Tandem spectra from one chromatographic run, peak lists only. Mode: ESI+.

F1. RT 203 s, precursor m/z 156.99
[53.9398] 62
[74.9380] 239
[78.9974] 154
[92.9484] 70
[97.0079] 317
[106.9922] 840
[115.9642] 703
[125.0025] 1000
[126.9555] 68
[133.9746] 127

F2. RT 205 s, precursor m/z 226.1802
[69.0705] 362
[81.0704] 743
[83.0859] 783
[93.0702] 290
[95.0858] 588
[97.1015] 524
[107.0857] 401
[121.1012] 414
[163.1481] 541
[180.1743] 1000

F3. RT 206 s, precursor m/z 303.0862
[107.0493] 489
[163.0387] 602
[167.0337] 601
[229.0857] 793
[231.0646] 1000
[257.0807] 198
[273.0387] 452
[285.1113] 172
[288.0629] 366
[303.0866] 424

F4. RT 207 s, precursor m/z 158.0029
[55.9351] 195
[78.9975] 185
[97.0079] 314
[106.9922] 954
[115.9642] 113
[117.9595] 54
[125.0025] 1000
[128.9507] 231
[135.9452] 124
[146.9611] 66

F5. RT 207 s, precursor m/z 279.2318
[67.0548] 712
[69.0704] 292
[81.0703] 994
[93.0701] 283
[95.0858] 1000
[107.0857] 280
[109.1013] 540
[121.1012] 334
[135.1167] 258
[149.0232] 247

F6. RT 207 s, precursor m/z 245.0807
[145.1009] 120
[171.0797] 109
[173.0957] 202
[183.0803] 126
[199.0751] 519
[201.0901] 88
[212.0473] 117
[227.0699] 359
[230.0572] 142
[245.0806] 1000

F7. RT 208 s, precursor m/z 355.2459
[63.9405] 55
[63.9435] 420
[91.0581] 28
[114.0914] 260
[218.8671] 44
[308.8987] 37
[319.2122] 144
[337.2217] 413
[338.2256] 46
[355.2433] 1000

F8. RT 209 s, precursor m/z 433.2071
[55.0549] 62
[83.0496] 91
[101.0601] 31
[111.0443] 221
[127.0755] 58
[129.0545] 34
[155.0701] 1000
[156.0735] 52
[173.0807] 202
[217.1069] 81

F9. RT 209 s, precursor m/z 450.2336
[83.0497] 59
[83.0860] 37
[111.0444] 151
[114.0917] 43
[129.0547] 23
[133.1016] 23
[155.0703] 1000
[156.0734] 49
[173.0809] 236
[217.1067] 151

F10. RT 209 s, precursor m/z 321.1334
[64.0457] 201
[231.0654] 126
[243.0666] 98
[249.0757] 1000
[257.1170] 136
[261.0757] 169
[275.1278] 83
[285.1123] 139
[303.1226] 551
[321.1328] 381

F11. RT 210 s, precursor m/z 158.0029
[55.9351] 203
[78.9975] 196
[97.0079] 300
[106.9922] 961
[115.9642] 122
[117.9596] 56
[125.0026] 1000
[128.9508] 256
[135.9453] 115
[146.9612] 75

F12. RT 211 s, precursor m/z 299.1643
[63.9802] 20
[157.1011] 27
[171.1167] 22
[185.0960] 49
[213.1277] 17
[225.1638] 31
[253.1583] 24
[255.1740] 263
[256.1772] 29
[299.1638] 1000

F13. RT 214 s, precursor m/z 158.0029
[55.9351] 198
[78.9975] 196
[97.0079] 317
[106.9922] 966
[115.9642] 124
[117.9596] 53
[125.0026] 1000
[128.9507] 221
[135.9453] 115
[146.9613] 63

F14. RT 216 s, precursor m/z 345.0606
[285.0390] 115
[301.0340] 29
[312.0266] 34
[313.0338] 1000
[314.0391] 124
[315.0129] 105
[329.0288] 78
[330.0365] 918
[331.0396] 92
[345.0600] 767

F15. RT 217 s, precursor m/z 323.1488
[165.0909] 144
[207.1016] 260
[217.0858] 196
[233.0805] 163
[235.0958] 69
[261.1476] 164
[279.1584] 131
[287.1280] 94
[305.1382] 1000
[306.1416] 89

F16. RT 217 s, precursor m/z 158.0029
[55.9351] 193
[78.9975] 192
[97.0079] 299
[106.9922] 1000
[115.9642] 120
[117.9597] 57
[125.0026] 986
[128.9508] 250
[135.9453] 115
[146.9612] 61

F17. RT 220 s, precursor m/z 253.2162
[55.0549] 494
[67.0548] 456
[69.0704] 1000
[81.0703] 861
[83.0860] 810
[95.0859] 791
[97.1014] 600
[109.1015] 459
[121.1013] 501
[135.1168] 431

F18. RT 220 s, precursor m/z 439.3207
[95.0859] 774
[107.0858] 673
[121.1013] 701
[133.1011] 896
[135.1168] 721
[145.1012] 682
[147.1169] 727
[159.1167] 703
[161.1323] 650
[173.1323] 1000

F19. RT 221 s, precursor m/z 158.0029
[55.9351] 181
[78.9976] 197
[97.0080] 307
[106.9923] 1000
[115.9643] 126
[117.9597] 55
[125.0027] 948
[128.9509] 224
[135.9454] 109
[146.9615] 53

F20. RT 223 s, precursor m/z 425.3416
[95.0859] 1000
[107.0858] 611
[109.1015] 764
[119.0857] 600
[121.1013] 792
[133.1012] 684
[147.1168] 617
[173.1325] 632
[175.1482] 738
[189.1636] 583

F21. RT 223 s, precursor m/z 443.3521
[95.0860] 778
[109.1016] 680
[119.0858] 767
[121.1014] 1000
[133.1013] 642
[135.1170] 739
[161.1326] 672
[173.1324] 664
[175.1482] 775
[187.1481] 628

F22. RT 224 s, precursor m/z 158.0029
[55.9351] 174
[78.9975] 182
[97.0079] 300
[106.9922] 1000
[115.9642] 128
[117.9597] 65
[125.0026] 922
[128.9508] 219
[135.9453] 116
[146.9612] 55

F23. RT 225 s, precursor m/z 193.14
[72.0450] 40
[91.0545] 15
[100.0760] 78
[107.9599] 10
[109.0650] 16
[119.0493] 1000
[120.0526] 162
[193.1417] 107

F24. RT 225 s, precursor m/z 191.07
[72.0450] 36
[91.0545] 16
[100.0760] 71
[103.0545] 183
[105.9632] 24
[117.0701] 16
[119.0493] 1000
[131.0491] 93
[159.0439] 39
[191.0703] 69

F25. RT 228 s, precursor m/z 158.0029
[55.9351] 183
[78.9976] 200
[97.0080] 305
[106.9922] 1000
[115.9643] 132
[117.9596] 59
[125.0026] 938
[128.9508] 223
[135.9453] 96
[146.9613] 61

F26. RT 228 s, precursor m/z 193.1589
[105.0701] 244
[107.0859] 720
[111.0806] 200
[119.0491] 222
[119.0857] 325
[133.1013] 394
[135.1168] 1000
[137.0961] 214
[175.1481] 688
[193.1586] 655

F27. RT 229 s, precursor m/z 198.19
[69.0704] 19
[81.0703] 17
[83.0859] 21
[97.1017] 16
[106.9922] 20
[125.0027] 21
[165.0545] 1000
[166.0579] 324
[167.0600] 17
[174.9853] 31

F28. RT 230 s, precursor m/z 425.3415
[81.0703] 735
[95.0858] 1000
[107.0857] 704
[109.1014] 785
[121.1011] 776
[133.1011] 790
[135.1166] 816
[147.1169] 741
[175.1482] 635
[187.1481] 737

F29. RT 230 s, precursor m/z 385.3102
[81.0703] 487
[93.0702] 535
[95.0859] 520
[107.0858] 615
[121.1012] 1000
[135.1168] 808
[145.1011] 538
[147.1166] 983
[149.1322] 479
[161.1322] 803

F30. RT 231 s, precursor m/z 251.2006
[67.0548] 751
[79.0546] 207
[81.0704] 997
[93.0703] 239
[95.0859] 935
[107.0856] 203
[109.1014] 1000
[121.1012] 229
[123.1168] 321
[135.1166] 221

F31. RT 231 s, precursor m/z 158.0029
[55.9351] 165
[78.9975] 186
[97.0080] 288
[106.9922] 1000
[115.9643] 120
[117.9597] 61
[125.0026] 973
[128.9508] 200
[135.9454] 94
[146.9612] 57

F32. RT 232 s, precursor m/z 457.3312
[85.0653] 800
[119.0857] 866
[121.1011] 711
[133.1011] 983
[135.1169] 660
[145.1011] 1000
[147.1168] 912
[159.1167] 785
[161.1324] 676
[175.1481] 665

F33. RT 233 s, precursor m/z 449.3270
[95.0860] 619
[107.0857] 617
[119.0859] 497
[121.1015] 802
[133.1012] 651
[135.1168] 789
[147.1169] 626
[177.1635] 758
[189.1636] 1000
[191.1429] 517

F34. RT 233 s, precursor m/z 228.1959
[55.0549] 224
[63.9043] 280
[67.0548] 355
[69.0704] 199
[81.0704] 441
[83.0860] 430
[95.0859] 1000
[97.1015] 239
[109.1015] 636
[187.0754] 206

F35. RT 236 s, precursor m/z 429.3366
[95.0859] 652
[121.1013] 666
[133.1013] 753
[135.1169] 1000
[145.1013] 448
[147.1170] 563
[159.1169] 569
[161.1325] 583
[173.1326] 660
[187.1480] 747

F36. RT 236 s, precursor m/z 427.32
[81.0704] 679
[95.0859] 997
[107.0856] 640
[109.1014] 724
[119.0861] 671
[121.1015] 981
[133.1011] 847
[135.1171] 665
[147.1169] 793
[191.1063] 1000

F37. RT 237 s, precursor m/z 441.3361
[81.0705] 668
[95.0859] 1000
[107.0857] 851
[109.1016] 731
[119.0858] 528
[121.1015] 824
[133.1012] 617
[135.1169] 712
[147.1168] 578
[161.1329] 564

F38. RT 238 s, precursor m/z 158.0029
[55.9351] 149
[78.9976] 197
[97.0080] 270
[102.0917] 102
[106.9923] 1000
[115.9643] 144
[117.9597] 66
[125.0027] 881
[128.9509] 181
[135.9454] 96

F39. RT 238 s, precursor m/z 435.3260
[95.0860] 812
[107.0859] 760
[109.1014] 724
[121.1014] 883
[133.1014] 1000
[135.0805] 732
[145.1010] 838
[147.1171] 891
[159.1168] 941
[173.1327] 703

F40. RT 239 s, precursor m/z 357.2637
[67.0548] 651
[81.0704] 1000
[83.0861] 196
[93.0704] 266
[95.0860] 922
[107.0859] 239
[109.1015] 520
[121.1014] 261
[123.1169] 210
[135.0441] 551

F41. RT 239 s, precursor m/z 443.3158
[95.0859] 1000
[107.0861] 552
[109.1014] 788
[119.0857] 525
[121.1013] 851
[133.1014] 649
[135.1166] 917
[161.1322] 699
[173.1325] 560
[187.1479] 567

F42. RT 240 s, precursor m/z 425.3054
[95.0860] 872
[107.0859] 800
[109.1016] 772
[119.0856] 649
[121.1013] 1000
[133.1012] 762
[135.1168] 841
[147.1168] 928
[159.1167] 781
[173.1324] 678

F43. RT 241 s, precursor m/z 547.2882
[63.9888] 776
[97.8934] 45
[109.1021] 56
[163.8744] 53
[203.0325] 54
[277.0205] 57
[376.9840] 57
[394.6522] 56
[547.2853] 1000

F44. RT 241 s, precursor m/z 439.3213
[95.0860] 689
[107.0859] 588
[109.1014] 502
[119.0858] 669
[121.1013] 739
[133.1012] 717
[137.0961] 1000
[145.1012] 537
[147.1169] 550
[173.1325] 760

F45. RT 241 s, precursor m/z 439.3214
[95.0859] 574
[107.0858] 614
[119.0859] 628
[121.1015] 682
[133.1013] 737
[137.0962] 1000
[145.1012] 593
[147.1169] 600
[159.1170] 626
[173.1324] 585

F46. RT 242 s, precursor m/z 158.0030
[55.9352] 171
[78.9976] 205
[97.0081] 280
[102.0918] 73
[106.9924] 1000
[115.9644] 152
[117.9599] 65
[125.0028] 900
[128.9510] 197
[135.9455] 100

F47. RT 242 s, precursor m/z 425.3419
[81.0704] 654
[95.0861] 1000
[107.0860] 708
[109.1016] 978
[121.1016] 962
[133.1013] 626
[135.1170] 636
[175.1483] 608
[189.1643] 586
[203.1797] 749

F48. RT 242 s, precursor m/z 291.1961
[81.0706] 622
[93.0705] 456
[95.0860] 443
[105.0702] 474
[119.0858] 750
[131.0858] 565
[135.0808] 1000
[145.1013] 563
[147.0807] 541
[195.1172] 927

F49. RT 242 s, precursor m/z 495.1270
[52.9040] 45
[108.0872] 47
[111.9167] 47
[114.0917] 81
[133.1015] 97
[159.1167] 57
[173.1319] 63
[197.1327] 68
[495.1277] 1000

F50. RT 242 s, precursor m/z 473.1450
[149.0234] 1000
[175.0392] 132
[193.0497] 498
[341.0656] 516
[342.0693] 69
[359.0760] 308
[385.0919] 530
[386.0958] 76
[429.1179] 199
[473.1446] 57

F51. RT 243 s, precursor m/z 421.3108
[95.0859] 899
[107.0860] 968
[119.0858] 718
[121.1014] 861
[133.1013] 1000
[147.1171] 700
[159.1165] 702
[171.1169] 702
[173.1328] 753
[187.1481] 897

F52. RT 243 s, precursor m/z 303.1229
[59.0499] 104
[63.9177] 143
[217.1228] 19
[233.0809] 278
[245.0806] 138
[261.1121] 1000
[262.1151] 80
[270.0878] 63
[285.1120] 282
[303.1219] 44

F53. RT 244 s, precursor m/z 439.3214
[95.0859] 834
[107.0859] 897
[109.1014] 1000
[119.0856] 796
[121.1014] 807
[133.1012] 899
[145.1011] 828
[147.1168] 902
[159.1167] 833
[173.1324] 722

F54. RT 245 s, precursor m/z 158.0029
[55.9351] 160
[74.9381] 57
[78.9976] 205
[97.0080] 273
[106.9923] 1000
[115.9643] 153
[117.9597] 68
[125.0027] 897
[128.9509] 187
[135.9454] 99

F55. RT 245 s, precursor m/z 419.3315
[95.0858] 521
[107.0858] 556
[119.0857] 532
[121.1012] 553
[133.1015] 510
[159.1169] 567
[173.1325] 473
[185.1329] 538
[187.1480] 519
[419.3318] 1000

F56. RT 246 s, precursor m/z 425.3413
[64.0040] 728
[95.0858] 1000
[107.0858] 783
[109.1014] 675
[119.0856] 657
[121.1013] 909
[133.1012] 898
[135.1169] 668
[149.1327] 625
[187.1481] 722

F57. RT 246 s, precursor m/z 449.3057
[107.0859] 632
[119.0857] 462
[121.1015] 510
[133.1012] 560
[135.0807] 1000
[137.0964] 509
[147.1170] 426
[149.0961] 531
[157.1014] 421
[215.1429] 446

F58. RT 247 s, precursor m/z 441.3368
[63.9106] 804
[95.0860] 863
[107.0858] 764
[109.1015] 798
[119.0861] 759
[121.1014] 750
[133.1013] 1000
[135.1169] 930
[145.1013] 769
[187.1484] 940

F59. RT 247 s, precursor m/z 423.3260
[95.0860] 917
[107.0859] 923
[109.1016] 935
[121.1015] 787
[133.1013] 838
[135.1171] 719
[145.1015] 858
[147.1167] 764
[173.1326] 740
[187.1482] 1000

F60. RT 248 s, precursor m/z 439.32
[95.0859] 930
[107.0859] 1000
[109.1014] 703
[119.0856] 805
[121.1012] 737
[133.1013] 708
[145.1010] 702
[147.1167] 737
[173.1324] 729
[187.1483] 616

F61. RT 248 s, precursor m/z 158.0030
[55.9351] 155
[74.9382] 65
[78.9976] 202
[97.0080] 268
[106.9923] 1000
[115.9644] 165
[117.9598] 77
[125.0027] 905
[128.9509] 178
[135.9455] 86

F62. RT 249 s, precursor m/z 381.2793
[95.0860] 468
[107.0858] 454
[121.1014] 530
[133.1012] 401
[135.0806] 625
[135.1170] 454
[145.1013] 707
[147.1169] 1000
[159.1168] 425
[161.1326] 650

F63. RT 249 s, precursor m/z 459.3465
[95.0859] 1000
[107.0859] 703
[109.1015] 874
[119.0856] 795
[121.1014] 729
[133.1012] 687
[147.1164] 618
[159.1169] 689
[173.1326] 739
[187.1482] 696

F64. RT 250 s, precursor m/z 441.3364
[95.0859] 758
[109.1015] 636
[119.0857] 680
[121.1013] 808
[133.1012] 838
[147.1168] 682
[159.1170] 657
[161.1324] 861
[173.1326] 1000
[201.1640] 676

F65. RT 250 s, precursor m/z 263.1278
[175.1117] 132
[185.0961] 1000
[186.0991] 76
[187.0755] 292
[199.1117] 464
[203.1065] 226
[209.0960] 322
[212.0835] 97
[227.1066] 853
[228.1101] 68

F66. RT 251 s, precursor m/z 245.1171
[161.0596] 87
[171.0800] 87
[175.1117] 124
[185.0960] 1000
[187.0752] 270
[199.1116] 567
[203.1065] 160
[209.0959] 436
[212.0826] 177
[227.1064] 715

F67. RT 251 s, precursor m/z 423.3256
[95.0859] 860
[119.0857] 786
[121.1013] 797
[133.1012] 826
[147.1169] 827
[159.1167] 858
[173.1324] 992
[187.1482] 826
[201.1636] 701
[405.3155] 1000

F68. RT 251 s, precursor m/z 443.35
[81.0705] 677
[95.0859] 1000
[107.0858] 774
[109.1013] 805
[119.0856] 741
[121.1015] 949
[133.1012] 975
[135.1168] 824
[161.1324] 758
[173.1325] 685

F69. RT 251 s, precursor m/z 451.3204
[95.0860] 755
[107.0858] 819
[109.1014] 689
[119.0858] 896
[121.1013] 924
[133.1013] 966
[145.1010] 870
[171.1166] 710
[173.1323] 1000
[185.1322] 673

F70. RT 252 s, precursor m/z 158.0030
[55.9351] 138
[74.9381] 63
[78.9975] 193
[97.0079] 295
[106.9922] 1000
[115.9643] 151
[117.9596] 78
[125.0026] 893
[128.9508] 175
[135.9454] 91

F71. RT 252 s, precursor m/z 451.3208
[95.0859] 733
[107.0858] 808
[119.0857] 890
[121.1014] 845
[133.1013] 1000
[145.1013] 808
[147.1167] 810
[159.1168] 823
[161.1324] 723
[173.1324] 728

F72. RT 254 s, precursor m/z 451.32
[95.0860] 704
[107.0859] 864
[109.1015] 606
[119.0857] 780
[121.1014] 734
[133.1012] 1000
[147.1168] 690
[159.1166] 754
[173.1323] 899
[187.1482] 644

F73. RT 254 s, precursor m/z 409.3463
[81.0704] 604
[95.0860] 1000
[107.0858] 700
[109.1015] 636
[119.0857] 567
[121.1015] 545
[133.1013] 560
[135.1170] 698
[147.1171] 641
[159.1170] 489

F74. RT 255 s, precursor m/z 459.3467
[95.0860] 641
[107.0858] 695
[121.1013] 676
[133.1013] 660
[161.1325] 709
[175.1479] 596
[177.1277] 619
[187.1487] 683
[203.1432] 880
[459.3473] 1000

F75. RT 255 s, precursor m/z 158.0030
[55.9352] 136
[74.9382] 73
[78.9976] 199
[97.0081] 280
[106.9923] 1000
[115.9644] 190
[117.9598] 84
[125.0027] 924
[128.9509] 184
[135.9455] 86

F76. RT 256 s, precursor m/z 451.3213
[95.0860] 734
[107.0859] 988
[109.1015] 756
[119.0859] 737
[121.1015] 812
[133.1014] 1000
[145.1016] 666
[147.1168] 737
[159.1169] 835
[173.1327] 883

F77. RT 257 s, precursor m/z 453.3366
[95.0860] 893
[107.0859] 908
[109.1015] 791
[119.0858] 883
[121.1014] 822
[133.1013] 1000
[147.1169] 902
[161.1325] 764
[173.1327] 744
[187.1482] 768

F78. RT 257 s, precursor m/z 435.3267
[95.0861] 888
[107.0859] 1000
[109.1015] 766
[119.0857] 974
[121.1014] 855
[133.1015] 868
[145.1012] 795
[147.1169] 779
[159.1169] 915
[173.1326] 996

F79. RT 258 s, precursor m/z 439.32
[81.0705] 716
[95.0861] 1000
[107.0860] 855
[109.1015] 690
[119.0859] 723
[121.1015] 863
[133.1013] 800
[135.1171] 803
[147.1170] 788
[159.1171] 706

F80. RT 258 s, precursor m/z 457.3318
[95.0860] 789
[107.0860] 748
[109.1016] 733
[119.0859] 828
[121.1014] 755
[133.1013] 1000
[135.1166] 714
[147.1169] 777
[161.1325] 623
[173.1327] 658

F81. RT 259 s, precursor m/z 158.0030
[55.9351] 143
[74.9381] 64
[78.9976] 199
[97.0080] 295
[106.9923] 1000
[115.9643] 182
[117.9598] 81
[125.0027] 964
[128.9509] 170
[135.9454] 80

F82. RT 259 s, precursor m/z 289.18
[55.0551] 102
[57.0342] 230
[63.9911] 100
[95.0860] 122
[107.0859] 114
[119.0858] 133
[135.0809] 99
[159.0805] 262
[271.1693] 152
[289.1799] 1000

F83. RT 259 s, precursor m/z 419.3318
[81.0705] 477
[95.0860] 844
[107.0860] 596
[109.1015] 751
[119.0858] 524
[121.1017] 594
[161.1326] 516
[171.1168] 485
[175.1483] 526
[419.3320] 1000

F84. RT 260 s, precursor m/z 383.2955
[81.0706] 544
[95.0862] 522
[107.0861] 676
[109.1017] 559
[121.1018] 688
[135.1172] 736
[145.1016] 730
[147.1172] 1000
[149.1329] 551
[161.1329] 798

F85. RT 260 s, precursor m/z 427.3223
[95.0861] 836
[119.0861] 776
[121.1016] 847
[133.1016] 801
[135.1173] 738
[147.1173] 854
[159.1172] 692
[161.1328] 785
[173.1330] 1000
[187.1486] 883

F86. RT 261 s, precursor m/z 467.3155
[107.0864] 115
[109.1021] 97
[119.0863] 81
[133.1021] 96
[145.1025] 77
[147.1177] 77
[161.1337] 74
[173.1339] 75
[213.1648] 73
[467.3163] 1000

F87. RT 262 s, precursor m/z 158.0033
[55.9352] 133
[74.9382] 65
[78.9976] 201
[97.0081] 288
[106.9923] 1000
[115.9644] 174
[117.9599] 76
[125.0028] 944
[128.9510] 174
[135.9455] 78

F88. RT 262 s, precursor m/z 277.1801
[57.0706] 117
[109.1015] 14
[121.1013] 14
[159.1169] 14
[177.1275] 13
[179.1067] 82
[219.1376] 19
[235.1694] 1000
[236.1728] 60
[277.1797] 239

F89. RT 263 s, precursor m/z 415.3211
[95.0860] 601
[107.0859] 736
[119.0858] 667
[121.1014] 712
[133.1013] 823
[135.1169] 833
[177.1272] 592
[187.1484] 645
[255.2108] 842
[379.3004] 1000

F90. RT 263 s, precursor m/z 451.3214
[95.0860] 1000
[107.0860] 968
[119.0858] 818
[121.1012] 827
[133.1011] 681
[145.1013] 625
[147.1171] 748
[159.1170] 830
[173.1325] 717
[185.1328] 773

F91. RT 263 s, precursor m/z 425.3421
[95.0860] 1000
[107.0860] 780
[109.1015] 801
[119.0859] 737
[121.1014] 891
[133.1014] 843
[135.1171] 702
[147.1168] 828
[159.1172] 662
[161.1327] 983

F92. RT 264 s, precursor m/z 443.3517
[63.9225] 386
[81.0704] 702
[95.0860] 1000
[107.0859] 234
[109.1014] 456
[121.1014] 270
[123.1167] 422
[135.1172] 240
[137.1324] 790
[159.1167] 222

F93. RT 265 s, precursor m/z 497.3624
[63.8878] 696
[69.0705] 612
[97.1016] 932
[107.0858] 604
[121.1014] 665
[133.1013] 981
[147.1168] 867
[161.1325] 716
[173.1324] 606
[175.1480] 1000

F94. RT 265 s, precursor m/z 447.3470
[95.0859] 824
[107.0859] 583
[109.1015] 566
[121.1014] 591
[135.1169] 1000
[147.1168] 524
[149.1326] 572
[161.1325] 745
[175.1483] 427
[191.1792] 490

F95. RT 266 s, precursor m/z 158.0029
[55.9351] 122
[74.9381] 69
[78.9976] 203
[97.0080] 277
[106.9923] 1000
[115.9643] 178
[117.9598] 88
[125.0027] 938
[128.9509] 161
[135.9454] 78

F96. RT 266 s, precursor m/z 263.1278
[165.0550] 97
[175.1118] 167
[185.0961] 901
[187.0753] 603
[199.1118] 473
[203.1068] 226
[209.0961] 511
[212.0829] 115
[227.1065] 1000
[245.1170] 94

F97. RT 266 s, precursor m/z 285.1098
[116.9723] 42
[201.0547] 148
[233.8996] 104
[240.2324] 34
[285.1098] 1000

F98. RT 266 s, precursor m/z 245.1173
[175.1118] 244
[181.1011] 119
[185.0962] 1000
[187.0754] 640
[199.1118] 617
[203.1068] 204
[209.0961] 824
[212.0830] 223
[227.1067] 917
[245.1169] 133

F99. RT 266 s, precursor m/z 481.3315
[95.0858] 640
[107.0859] 776
[109.1015] 687
[121.1014] 850
[133.1014] 1000
[147.1165] 660
[157.1013] 681
[159.1167] 729
[171.1166] 816
[173.1325] 821

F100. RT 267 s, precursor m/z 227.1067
[55.0186] 75
[171.0804] 129
[171.1167] 71
[181.1012] 101
[184.0883] 140
[185.0961] 613
[199.1118] 539
[209.0961] 679
[212.0832] 193
[227.1067] 1000

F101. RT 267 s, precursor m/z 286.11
[69.0705] 24
[84.0814] 46
[112.0762] 46
[135.0442] 188
[143.0498] 23
[173.0599] 42
[201.0547] 1000
[202.0582] 27
[240.2319] 48
[286.1126] 143

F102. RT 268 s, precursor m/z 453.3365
[83.0860] 636
[95.0859] 759
[97.1016] 891
[107.0859] 807
[109.1015] 670
[119.0857] 843
[121.1014] 918
[133.1013] 1000
[147.1169] 993
[175.1481] 757

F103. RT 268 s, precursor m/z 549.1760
[427.0719] 129
[429.0971] 229
[443.0663] 718
[443.1218] 175
[454.1045] 220
[457.0912] 1000
[458.0949] 204
[459.1013] 162
[472.1152] 449
[487.1387] 526

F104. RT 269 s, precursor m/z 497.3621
[63.9858] 370
[83.0860] 484
[95.0860] 433
[97.1016] 1000
[107.0859] 427
[109.1014] 326
[121.1014] 360
[125.0962] 804
[133.1013] 353
[159.1169] 343

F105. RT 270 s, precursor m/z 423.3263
[63.9896] 697
[95.0859] 967
[107.0859] 1000
[109.1015] 876
[119.0856] 658
[121.1013] 758
[133.1013] 796
[147.1166] 655
[161.1322] 659
[187.1479] 916

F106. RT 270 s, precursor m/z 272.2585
[57.0706] 159
[58.0658] 342
[64.0450] 7
[64.0486] 28
[71.0861] 90
[85.1017] 52
[102.0551] 16
[104.0709] 596
[272.2582] 1000

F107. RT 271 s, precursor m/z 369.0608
[231.0651] 303
[257.0442] 135
[259.0600] 1000
[260.0635] 61
[285.0757] 99
[297.0760] 57
[301.0707] 80
[313.0340] 371
[313.0704] 106
[341.0656] 163

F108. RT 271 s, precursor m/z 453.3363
[95.0859] 938
[107.0858] 1000
[109.1014] 802
[119.0858] 760
[121.1014] 731
[133.1014] 754
[145.1011] 634
[147.1169] 744
[159.1169] 688
[173.1324] 681

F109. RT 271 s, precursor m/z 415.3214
[95.0859] 773
[109.1014] 504
[121.1012] 572
[135.1170] 654
[147.1167] 443
[191.1793] 756
[193.1224] 956
[259.0601] 681
[397.3100] 1000
[415.3217] 552

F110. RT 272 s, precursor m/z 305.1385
[173.0961] 178
[189.0910] 100
[201.0909] 106
[217.0860] 149
[233.0807] 754
[245.0808] 732
[246.0839] 60
[259.1325] 80
[287.1278] 199
[305.1380] 1000

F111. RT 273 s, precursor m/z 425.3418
[81.0704] 572
[85.0654] 658
[95.0860] 1000
[107.0859] 752
[109.1015] 772
[121.1014] 722
[123.1169] 517
[133.1014] 646
[135.1170] 691
[201.1637] 542

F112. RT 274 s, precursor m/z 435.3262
[95.0861] 794
[107.0860] 816
[109.1015] 815
[119.0857] 1000
[121.1013] 889
[133.1013] 763
[135.1168] 607
[145.1014] 665
[147.1169] 700
[435.3255] 823

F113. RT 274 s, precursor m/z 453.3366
[95.0859] 1000
[107.0859] 767
[109.1015] 629
[119.0857] 680
[121.1014] 792
[133.1013] 716
[145.1010] 633
[147.1167] 727
[159.1169] 582
[173.1324] 659

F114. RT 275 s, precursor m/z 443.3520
[81.0704] 805
[95.0859] 973
[107.0857] 816
[109.1015] 761
[121.1014] 924
[123.1171] 1000
[133.1014] 625
[135.1168] 646
[145.1013] 548
[147.1169] 657

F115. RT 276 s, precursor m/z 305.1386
[173.0961] 161
[189.0912] 91
[201.0908] 109
[217.0857] 83
[233.0807] 811
[245.0807] 795
[246.0838] 57
[259.1323] 85
[287.1273] 213
[305.1371] 1000

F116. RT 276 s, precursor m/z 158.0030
[55.9351] 125
[74.9381] 81
[78.9976] 204
[97.0080] 301
[106.9923] 1000
[115.9643] 202
[117.9597] 96
[125.0027] 958
[128.9509] 150
[135.9454] 79

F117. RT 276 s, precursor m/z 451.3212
[107.0859] 883
[119.0858] 950
[121.1014] 790
[133.1013] 1000
[135.0805] 863
[137.0962] 851
[145.1013] 801
[149.0961] 832
[159.1168] 839
[173.1324] 955

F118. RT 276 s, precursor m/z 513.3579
[63.8933] 782
[95.0860] 598
[107.0861] 677
[119.0860] 971
[121.1015] 832
[133.1013] 973
[145.1012] 641
[147.1169] 1000
[161.1328] 615
[175.1484] 728

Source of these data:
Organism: Euphorbiaceae
MS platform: Q-Exactive Plus
Preparation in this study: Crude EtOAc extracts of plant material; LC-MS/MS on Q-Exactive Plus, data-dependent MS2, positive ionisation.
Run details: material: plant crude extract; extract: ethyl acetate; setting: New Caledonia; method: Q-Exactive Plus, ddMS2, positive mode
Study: New Caledonian Euphorbiaceae part2
